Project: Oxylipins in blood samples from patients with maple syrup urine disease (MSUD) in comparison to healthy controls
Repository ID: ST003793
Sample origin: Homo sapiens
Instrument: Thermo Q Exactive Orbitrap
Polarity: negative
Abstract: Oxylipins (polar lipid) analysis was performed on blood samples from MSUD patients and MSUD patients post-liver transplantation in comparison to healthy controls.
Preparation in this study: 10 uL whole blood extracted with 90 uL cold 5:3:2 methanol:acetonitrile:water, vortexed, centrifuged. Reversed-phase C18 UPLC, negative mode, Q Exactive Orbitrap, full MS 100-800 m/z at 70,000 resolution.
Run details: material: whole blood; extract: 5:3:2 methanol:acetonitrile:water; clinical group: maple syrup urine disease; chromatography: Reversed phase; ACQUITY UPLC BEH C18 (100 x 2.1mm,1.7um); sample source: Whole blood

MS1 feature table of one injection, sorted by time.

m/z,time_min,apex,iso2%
255.160,3.52,1.3e5,-
655.242,3.52,1.1e5,22
446.172,3.52,9.3e4,-
321.147,3.52,6.2e4,-
241.144,3.53,1.1e5,-
327.218,3.53,1.0e5,-
309.207,3.53,9.7e4,-
303.669,3.53,6.1e4,-
267.114,3.53,4.8e5,-
625.360,3.53,6.5e4,-
498.290,3.54,2.2e5,-
491.192,3.54,1.5e5,-
425.201,3.54,5.6e4,-
459.203,3.55,3.5e5,-
512.244,3.55,1.1e5,-
159.893,3.56,5.1e5,-
161.893,3.56,3.2e5,-
211.133,3.56,2.2e5,-
160.975,3.56,1.7e5,-
178.858,3.56,6.6e4,-
174.860,3.56,6.6e4,-
522.228,3.57,5.4e4,-
247.134,3.57,7.2e4,-
160.975,3.59,1.6e5,-
325.120,3.59,8.6e4,-
267.160,3.60,1.3e5,-
601.323,3.60,1.0e5,-
333.207,3.60,5.7e4,-
594.224,3.61,7.0e4,-
357.265,3.61,9.5e4,-
567.318,3.61,5.7e4,-
437.291,3.62,1.9e5,-
391.286,3.62,7.6e4,-
205.159,3.62,7.1e4,-
515.122,3.63,1.7e5,-
160.975,3.63,1.6e5,-
505.208,3.63,7.9e4,-
239.129,3.64,3.1e5,-
283.109,3.64,1.7e5,-
510.228,3.65,4.4e5,-
